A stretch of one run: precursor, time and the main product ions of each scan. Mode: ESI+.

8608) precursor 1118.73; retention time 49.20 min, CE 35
- 1091.72=100
- 910.74=48
- 1074.52=36
- 821.94=31
- 1075.77=23
- 654.28=21
- 1090.42=21
- 962.76=20
- 948.82=18
- 1089.50=17
- 1008.85=16
- 698.73=15
- 736.28=12
- 961.55=12
- 488.28=12
- 588.49=11
- 889.34=11
- 764.35=10
- 1020.80=10
- 1007.72=10
- 540.13=9
- 828.59=8
- 970.64=8
- 890.76=8
- 731.45=8
- 914.33=7
- 1060.69=7
- 901.66=7

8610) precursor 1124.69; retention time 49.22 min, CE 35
- 1066.63=100
- 1065.65=56
- 1106.69=23
- 1105.81=14
- 995.63=8
- 994.61=5
- 1096.72=4
- 1038.58=4
- 1037.60=2
- 899.60=2
- 1095.64=2
- 864.57=2
- 898.59=1
- 863.55=1
- 882.59=1
- 1062.79=1

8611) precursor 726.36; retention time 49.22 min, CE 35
- 613.45=100
- 627.42=99
- 596.44=83
- 609.31=80
- 707.41=63
- 608.20=53
- 708.53=39
- 394.77=33
- 427.38=30
- 594.46=27
- 396.56=26
- 261.15=23
- 542.52=21
- 251.09=20
- 314.41=19
- 431.09=18
- 487.82=18
- 514.29=18
- 614.44=18
- 658.79=16
- 525.68=15
- 597.57=13
- 665.60=13
- 628.65=12
- 313.25=12
- 374.88=12
- 655.78=11
- 471.54=11

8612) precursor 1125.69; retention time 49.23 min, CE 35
- 1066.71=100
- 1067.66=84
- 1106.58=28
- 1107.68=23
- 1066.07=20
- 995.66=8
- 996.69=5
- 1096.71=4
- 1039.73=4
- 1038.73=4
- 1097.64=3
- 864.57=3
- 1062.68=2
- 899.54=2
- 900.59=1
- 1063.76=1
- 949.58=1
- 865.64=1
- 882.62=1
- 994.69=1

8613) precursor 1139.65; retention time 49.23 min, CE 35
- 1081.64=100
- 1121.60=38
- 1053.59=3
- 1010.61=3
- 1111.66=3
- 914.57=1
- 879.41=1
- 1082.70=1

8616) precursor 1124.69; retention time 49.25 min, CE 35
- 1066.64=100
- 1065.63=89
- 1106.63=25
- 1105.63=21
- 995.57=7
- 994.56=7
- 1038.62=5
- 1037.59=4
- 1096.68=4
- 1095.59=3
- 864.42=3
- 863.45=2
- 898.62=2
- 899.65=1
- 1062.78=1
- 948.59=1
- 949.65=1
- 1061.84=1
- 882.52=1
- 1067.70=1

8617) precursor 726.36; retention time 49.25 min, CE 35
- 596.37=100
- 608.37=42
- 708.37=39
- 613.46=39
- 609.24=26
- 627.33=22
- 707.44=18
- 639.50=6
- 628.53=4
- 243.11=4
- 365.54=4
- 689.08=3
- 614.55=3
- 487.06=3
- 473.29=3
- 694.21=3
- 606.06=3
- 698.17=2
- 554.41=2
- 611.69=2
- 640.19=2
- 445.37=2
- 585.58=2
- 268.19=2
- 357.24=2
- 429.51=2
- 631.67=2
- 497.70=2

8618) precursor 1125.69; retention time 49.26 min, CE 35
- 1066.59=100
- 1067.60=91
- 1107.67=24
- 1106.61=22
- 995.51=9
- 996.64=6
- 1096.56=4
- 1097.75=3
- 1039.70=3
- 1038.66=3
- 864.61=2
- 899.64=2
- 865.55=2
- 1062.75=1
- 949.66=1
- 900.56=1
- 1063.81=1

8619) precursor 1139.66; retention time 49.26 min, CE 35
- 1081.62=100
- 1121.59=40
- 1081.00=6
- 1010.47=4
- 1111.56=3
- 1053.68=2
- 879.33=1
- 914.68=1

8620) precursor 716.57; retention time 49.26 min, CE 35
- 554.51=100
- 575.39=91
- 618.41=48
- 355.33=44
- 604.25=40
- 267.17=33
- 654.73=32
- 688.50=29
- 671.57=28
- 611.13=25
- 371.12=25
- 492.22=21
- 538.17=16
- 420.10=16
- 466.21=16
- 347.41=15
- 493.28=15
- 471.56=14
- 557.53=12
- 445.34=12
- 340.98=11
- 490.40=11
- 520.37=11
- 502.71=9
- 357.88=7
- 324.86=6
- 413.11=5
- 519.52=5

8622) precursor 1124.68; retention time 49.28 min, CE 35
- 1065.68=100
- 1066.66=84
- 1105.70=23
- 1106.68=20
- 994.60=7
- 995.64=5
- 1095.72=4
- 1037.66=4
- 1038.72=3
- 1096.78=3
- 863.62=2
- 898.50=2
- 1062.69=2
- 948.64=1
- 1061.70=1
- 864.67=1
- 949.59=1
- 1067.62=1

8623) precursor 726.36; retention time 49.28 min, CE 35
- 596.46=100
- 613.39=48
- 708.36=31
- 707.44=24
- 609.31=19
- 608.44=19
- 614.73=11
- 627.51=6
- 628.38=5
- 540.47=4
- 553.48=4
- 544.33=4
- 623.75=4
- 317.44=4
- 655.26=3
- 606.77=3
- 579.65=3
- 293.07=3
- 689.85=3
- 709.86=3
- 458.60=3
- 396.55=3
- 474.14=3
- 676.24=3
- 651.49=2
- 318.59=2
- 276.90=2
- 228.05=2

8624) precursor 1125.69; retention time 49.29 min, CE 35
- 1066.70=100
- 1067.66=89
- 1106.57=27
- 1107.64=25
- 1066.07=24
- 995.67=7
- 996.58=6
- 1096.62=4
- 1038.88=3
- 1097.66=3
- 1039.72=3
- 995.02=3
- 899.49=2
- 864.54=2
- 882.32=1
- 1062.63=1
- 949.67=1
- 865.55=1
- 1063.78=1

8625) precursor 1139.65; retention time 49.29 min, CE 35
- 1081.58=100
- 1121.64=39
- 1111.61=3
- 1010.69=3
- 1053.65=2
- 879.52=1

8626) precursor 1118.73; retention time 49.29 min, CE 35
- 1091.67=100
- 1100.51=44
- 920.54=39
- 910.76=33
- 1008.03=33
- 962.79=32
- 779.32=30
- 1090.67=25
- 877.27=25
- 477.28=21
- 948.52=20
- 723.08=20
- 1075.44=20
- 602.39=19
- 1089.77=18
- 736.51=18
- 942.32=17
- 765.65=15
- 719.33=15
- 985.76=14
- 1005.33=12
- 961.93=11
- 1023.75=11
- 763.52=11
- 731.74=11
- 467.39=11
- 782.48=10
- 876.07=10

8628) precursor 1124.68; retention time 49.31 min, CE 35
- 1065.68=100
- 1066.64=96
- 1106.65=24
- 1105.66=22
- 994.54=7
- 995.56=6
- 1096.73=4
- 1038.68=4
- 1037.66=4
- 1095.63=3
- 864.54=2
- 898.65=2
- 863.57=2
- 1062.70=2
- 899.58=1
- 948.58=1
- 1061.70=1

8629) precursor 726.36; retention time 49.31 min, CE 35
- 596.45=100
- 613.24=70
- 708.33=60
- 608.28=50
- 609.34=30
- 627.48=28
- 707.58=27
- 614.15=12
- 595.46=10
- 628.45=7
- 638.69=6
- 563.67=6
- 445.18=6
- 611.60=6
- 689.64=4
- 597.38=3
- 227.66=3
- 343.10=2
- 474.42=2
- 378.50=2
- 485.63=2
- 665.68=2
- 496.32=2
- 624.18=2
- 500.07=2
- 244.45=2
- 211.40=2
- 279.37=2

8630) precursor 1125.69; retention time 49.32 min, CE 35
- 1066.64=100
- 1067.65=99
- 1107.64=28
- 1106.60=20
- 995.66=7
- 996.64=7
- 1039.67=4
- 1097.76=4
- 1096.55=3
- 1038.72=3
- 865.60=2
- 864.55=2
- 899.65=2
- 950.64=1
- 1063.70=1
- 1062.73=1
- 994.81=1
- 900.54=1
- 1068.67=1
- 863.53=1
- 882.51=1

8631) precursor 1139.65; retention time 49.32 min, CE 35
- 1081.60=100
- 1121.59=39
- 1010.47=5
- 1111.60=4
- 1053.65=3
- 914.59=2
- 1082.73=1

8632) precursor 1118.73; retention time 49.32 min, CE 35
- 1091.79=100
- 1091.13=84
- 962.30=38
- 814.68=38
- 1073.92=28
- 900.74=24
- 960.93=23
- 877.21=22
- 1008.63=20
- 971.58=19
- 1075.74=18
- 1063.70=17
- 574.15=16
- 634.72=16
- 589.34=15
- 1031.75=14
- 1000.79=14
- 753.82=14
- 654.29=13
- 377.33=13
- 816.75=13
- 1005.90=12
- 722.25=12
- 948.44=12
- 994.66=12
- 837.69=11
- 473.41=10
- 764.60=10

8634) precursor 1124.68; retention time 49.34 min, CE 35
- 1065.65=100
- 1066.64=95
- 1106.64=26
- 1105.70=25
- 994.51=8
- 995.66=7
- 1096.72=5
- 1038.67=4
- 1037.63=3
- 1095.64=3
- 863.49=2
- 898.61=2
- 1062.69=2
- 864.46=2
- 1061.81=2
- 899.66=1
- 948.61=1
- 949.71=1
- 1067.62=1
- 881.39=1

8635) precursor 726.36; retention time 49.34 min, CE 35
- 596.40=100
- 708.50=76
- 613.34=46
- 707.83=36
- 609.36=29
- 608.39=18
- 627.34=12
- 607.41=9
- 614.48=6
- 640.63=5
- 421.78=4
- 317.60=4
- 597.75=4
- 605.20=3
- 555.21=3
- 243.51=3
- 628.43=3
- 667.42=3
- 519.15=3
- 669.48=3
- 592.25=3
- 664.28=2
- 585.47=2
- 597.02=2
- 624.38=2
- 658.13=2
- 500.73=2
- 332.39=2

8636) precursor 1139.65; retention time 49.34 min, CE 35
- 1081.63=100
- 1121.62=38
- 1010.54=5
- 1053.56=4
- 1111.59=4
- 1082.60=1
- 914.59=1

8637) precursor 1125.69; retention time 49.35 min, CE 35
- 1066.63=100
- 1067.63=84
- 1107.69=22
- 1106.68=21
- 995.65=7
- 996.74=6
- 1039.63=4
- 1038.64=3
- 1096.69=3
- 1097.63=3
- 864.59=2
- 865.60=2
- 899.58=1
- 994.64=1
- 1062.76=1
- 900.70=1
- 1063.85=1
- 1068.61=1

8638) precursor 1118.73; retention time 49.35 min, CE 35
- 1091.66=100
- 1008.50=51
- 962.66=50
- 1075.60=25
- 895.62=25
- 910.48=24
- 1074.72=22
- 866.43=22
- 799.45=21
- 394.58=18
- 930.92=18
- 1060.80=18
- 1072.69=16
- 625.62=16
- 340.51=16
- 431.39=15
- 809.64=15
- 661.25=14
- 699.54=13
- 654.20=13
- 833.64=13
- 1090.53=13
- 552.46=12
- 864.61=12
- 1061.94=11
- 988.73=11
- 1006.45=10
- 948.71=9

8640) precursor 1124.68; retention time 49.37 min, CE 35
- 1065.66=100
- 1066.64=84
- 1105.69=24
- 1106.64=21
- 994.57=7
- 995.61=6
- 1038.63=4
- 1037.64=4
- 1096.67=3
- 1095.62=3
- 863.60=2
- 1061.77=2
- 898.54=2
- 864.59=1
- 899.64=1
- 949.74=1
- 1062.72=1

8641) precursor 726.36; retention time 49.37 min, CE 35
- 596.44=100
- 613.47=83
- 707.58=48
- 708.25=40
- 609.38=29
- 627.46=26
- 608.39=19
- 569.74=10
- 716.66=10
- 313.07=7
- 595.32=7
- 334.40=5
- 698.42=5
- 628.74=5
- 273.40=5
- 266.92=5
- 319.23=5
- 517.71=4
- 632.79=4
- 511.43=4
- 661.93=3
- 333.22=3
- 631.48=3
- 336.70=3
- 499.70=3
- 470.38=3
- 597.40=3
- 625.33=3

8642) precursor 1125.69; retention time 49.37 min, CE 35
- 1067.66=100
- 1066.71=95
- 1107.68=29
- 1106.62=22
- 1065.95=12
- 995.64=9
- 996.71=7
- 1038.59=5
- 1096.73=4
- 1097.81=4
- 1039.67=4
- 1105.97=2
- 864.22=2
- 1063.74=2
- 899.66=2
- 882.52=2
- 1062.60=2
- 994.82=2
- 1068.47=2
- 865.32=1
- 950.74=1
- 949.59=1
- 912.62=1
- 768.50=1

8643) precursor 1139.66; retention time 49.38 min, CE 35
- 1081.59=100
- 1121.63=35
- 1010.45=4
- 1111.56=3
- 1053.52=3
- 1120.94=2
- 1082.71=1
- 914.61=1

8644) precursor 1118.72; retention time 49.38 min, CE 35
- 1091.67=100
- 877.67=67
- 763.56=40
- 913.32=38
- 1090.58=37
- 1008.47=37
- 929.71=36
- 962.48=33
- 890.65=29
- 1007.09=27
- 868.45=24
- 692.83=22
- 1020.97=22
- 1089.49=22
- 651.53=22
- 477.54=21
- 1075.81=21
- 1005.95=20
- 863.32=19
- 1046.83=19
- 747.37=19
- 736.30=19
- 333.05=18
- 928.53=15
- 1034.73=15
- 960.58=14
- 1059.68=14
- 1013.64=14

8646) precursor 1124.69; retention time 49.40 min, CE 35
- 1066.62=100
- 1065.65=79
- 1106.62=25
- 1105.64=17
- 994.58=7
- 995.67=6
- 1038.59=4
- 1096.63=3
- 1037.67=3
- 1095.53=3
- 863.45=2
- 864.57=2
- 1061.74=2
- 1062.75=1
- 899.52=1
- 898.48=1
- 948.47=1
- 949.59=1
- 1067.60=1

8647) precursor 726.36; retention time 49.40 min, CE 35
- 613.40=100
- 707.74=88
- 609.34=83
- 596.40=59
- 627.33=42
- 708.49=40
- 628.48=29
- 614.32=27
- 698.66=21
- 608.24=20
- 505.48=20
- 515.46=13
- 640.54=12
- 504.43=12
- 625.15=12
- 617.46=10
- 513.73=10
- 333.58=10
- 469.45=9
- 662.27=9
- 287.08=8
- 527.25=8
- 669.78=8
- 473.35=8
- 371.30=7
- 310.91=7
- 667.48=7
- 631.54=7

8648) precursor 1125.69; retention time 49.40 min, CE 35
- 1066.62=100
- 1067.66=63
- 1106.68=22
- 1107.71=17
- 995.73=7
- 996.67=4
- 1096.67=3
- 1097.68=3
- 1038.61=3
- 1039.66=2
- 864.55=2
- 994.95=2
- 899.60=2
- 1062.59=1

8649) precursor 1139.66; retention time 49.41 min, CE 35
- 1081.60=100
- 1121.64=39
- 1010.54=4
- 1111.67=4
- 1082.75=2
- 1053.66=2
- 914.60=1

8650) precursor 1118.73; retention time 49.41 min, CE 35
- 1091.53=100
- 962.70=56
- 1008.48=33
- 1089.56=30
- 1007.44=29
- 1000.66=27
- 1033.33=27
- 1090.69=24
- 558.54=21
- 1075.53=20
- 910.57=20
- 817.51=17
- 923.57=16
- 799.49=15
- 568.28=15
- 828.73=14
- 655.57=14
- 811.85=14
- 602.43=14
- 917.44=13
- 429.35=13
- 892.23=12
- 827.65=11
- 816.66=11
- 935.71=10
- 896.64=10
- 1046.86=10
- 781.84=9

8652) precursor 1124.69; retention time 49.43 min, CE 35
- 1066.67=100
- 1065.68=78
- 1106.64=26
- 1105.69=20
- 995.72=7
- 994.55=6
- 1038.64=4
- 1037.70=3
- 1096.71=3
- 1095.69=3
- 863.56=2
- 864.47=2
- 1067.54=1
- 1062.71=1
- 898.65=1
- 949.61=1
- 881.55=1
- 882.45=1

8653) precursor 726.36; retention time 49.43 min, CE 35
- 613.42=100
- 627.41=65
- 596.36=55
- 707.52=46
- 609.36=31
- 229.17=20
- 708.37=20
- 597.46=16
- 614.39=14
- 352.51=11
- 489.48=11
- 499.45=9
- 695.50=8
- 628.16=7
- 503.76=6
- 653.43=6
- 446.95=6
- 640.25=6
- 269.98=5
- 626.64=5
- 555.38=5
- 473.63=5
- 361.35=5
- 693.44=4
- 488.59=4
- 307.26=4
- 251.11=4
- 599.31=4

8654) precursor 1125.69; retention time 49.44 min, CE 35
- 1066.66=100
- 1067.63=93
- 1107.70=25
- 1106.63=20
- 995.63=8
- 996.64=6
- 1038.57=5
- 1097.77=4
- 1096.69=3
- 1039.58=3
- 1063.72=2
- 864.61=2
- 1062.67=1
- 899.59=1
- 949.68=1
- 900.60=1
- 950.65=1
- 865.66=1

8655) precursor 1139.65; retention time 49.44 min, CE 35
- 1081.60=100
- 1121.61=38
- 1010.52=4
- 1111.61=3
- 1053.62=3
- 1082.60=2
- 914.60=1

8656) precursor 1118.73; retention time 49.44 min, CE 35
- 1091.55=100
- 1008.45=76
- 1075.71=65
- 1090.78=54
- 719.57=41
- 1101.66=40
- 877.62=34
- 407.35=33
- 876.57=29
- 736.30=29
- 1074.53=28
- 765.62=25
- 819.65=23
- 948.78=21
- 943.79=20
- 916.89=19
- 418.45=16
- 700.45=14
- 1063.81=14
- 779.57=14
- 685.80=14
- 885.35=14
- 1047.53=13
- 600.43=13
- 1100.95=12
- 980.82=12
- 768.16=12
- 916.11=11

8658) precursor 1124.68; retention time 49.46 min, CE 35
- 1066.61=100
- 1065.63=94
- 1106.64=25
- 1105.67=24
- 994.54=8
- 995.58=6
- 1096.70=4
- 1037.66=3
- 1095.65=3
- 1038.66=3
- 898.58=2
- 864.42=2
- 863.54=2
- 1062.67=1
- 899.58=1
- 1061.53=1
- 1067.50=1
- 949.72=1

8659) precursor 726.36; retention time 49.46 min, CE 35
- 707.50=100
- 613.44=58
- 708.60=53
- 612.50=34
- 669.63=21
- 291.40=21
- 426.67=20
- 628.68=19
- 562.60=19
- 485.64=16
- 263.88=14
- 371.60=14
- 635.35=14
- 614.41=13
- 352.36=13
- 413.43=13
- 610.17=12
- 398.19=11
- 638.12=11
- 609.34=11
- 296.03=10
- 553.72=9
- 667.74=9
- 638.75=8
- 657.62=7
- 597.57=7
- 689.49=7
- 514.30=7

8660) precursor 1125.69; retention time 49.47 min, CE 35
- 1067.65=100
- 1066.66=99
- 1107.69=27
- 1106.67=22
- 995.59=9
- 996.73=6
- 1039.72=5
- 1038.80=3
- 1097.70=3
- 1096.80=3
- 864.54=3
- 865.52=2
- 1063.70=2
- 950.74=1
- 1062.76=1
- 899.71=1
- 768.61=1

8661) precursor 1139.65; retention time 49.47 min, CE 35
- 1081.56=100
- 1121.61=38
- 1010.52=4
- 1053.57=3
- 1111.69=3
- 914.54=2
- 1082.51=2

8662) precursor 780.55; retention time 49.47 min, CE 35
- 518.16=100
- 697.31=84
- 502.57=78
- 668.58=77
- 763.41=75
- 507.20=70
- 501.93=65
- 761.58=60
- 549.51=54
- 744.75=53
- 356.17=50
- 432.99=45
- 520.41=42
- 504.97=38
- 639.55=33
- 722.11=33
- 425.27=31
- 451.11=29
- 376.90=29
- 679.70=29
- 686.87=28
- 569.20=25
- 690.41=25
- 641.34=25
- 255.50=24
- 310.13=23
- 340.30=23
- 716.30=23

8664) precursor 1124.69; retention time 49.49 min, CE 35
- 1066.63=100
- 1065.72=59
- 1106.62=28
- 1105.66=11
- 995.70=8
- 1038.61=5
- 994.60=4
- 1096.70=3
- 864.65=2
- 1095.55=2
- 898.56=2
- 1062.81=2
- 1067.30=2
- 863.54=2
- 1037.61=1
- 899.60=1
- 949.44=1

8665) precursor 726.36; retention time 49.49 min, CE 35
- 596.40=100
- 613.45=79
- 708.34=51
- 627.38=39
- 707.44=37
- 608.26=31
- 641.75=15
- 690.49=14
- 709.31=11
- 634.56=9
- 614.45=8
- 698.52=7
- 539.01=7
- 669.70=7
- 631.58=6
- 639.35=6
- 320.30=6
- 609.26=6
- 243.27=6
- 319.13=5
- 513.31=5
- 430.41=5
- 710.40=5
- 685.38=5
- 514.39=5
- 595.28=4
- 726.26=4
- 599.15=4

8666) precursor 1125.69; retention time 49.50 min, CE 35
- 1066.64=100
- 1067.67=93
- 1107.73=24
- 1106.68=22
- 996.60=7
- 995.66=6
- 1039.57=4
- 1096.70=4
- 1097.76=4
- 1038.69=3
- 899.59=3
- 864.53=2
- 1062.71=2
- 950.61=2
- 1063.77=2
- 994.78=1
- 865.56=1
- 900.60=1
- 1068.66=1

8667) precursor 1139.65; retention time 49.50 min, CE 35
- 1081.57=100
- 1121.60=39
- 1010.77=3
- 1111.60=3
- 1053.60=3
- 1082.69=1
- 879.62=1

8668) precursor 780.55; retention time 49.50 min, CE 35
- 502.40=100
- 500.51=67
- 518.23=56
- 682.50=53
- 558.01=51
- 668.27=40
- 663.84=28
- 522.50=23
- 505.83=21
- 762.69=19
- 595.38=16
- 529.34=15
- 761.54=14
- 446.16=14
- 691.59=13
- 697.57=12
- 583.41=12
- 706.63=11
- 621.84=11
- 523.24=11
- 398.05=11
- 616.25=10
- 281.17=10
- 565.39=10
- 662.11=10
- 722.74=9
- 658.28=9
- 469.24=8

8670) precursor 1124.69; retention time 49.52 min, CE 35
- 1066.63=100
- 1065.65=77
- 1106.80=24
- 1105.76=21
- 994.62=7
- 995.66=6
- 1038.62=4
- 1096.66=4
- 1095.62=3
- 898.62=2
- 863.46=2
- 1037.66=2
- 899.66=2
- 1062.74=1
- 864.54=1
- 881.50=1

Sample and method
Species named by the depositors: Brassica oleracea var. capitata
Acquired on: LTQ-FT (Thermo Fisher Scientific)
Run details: cultivar: YR Seisyun; organism: Brassica oleracea var. capitata; tissue: leaf; treatment: 0t compost
Study: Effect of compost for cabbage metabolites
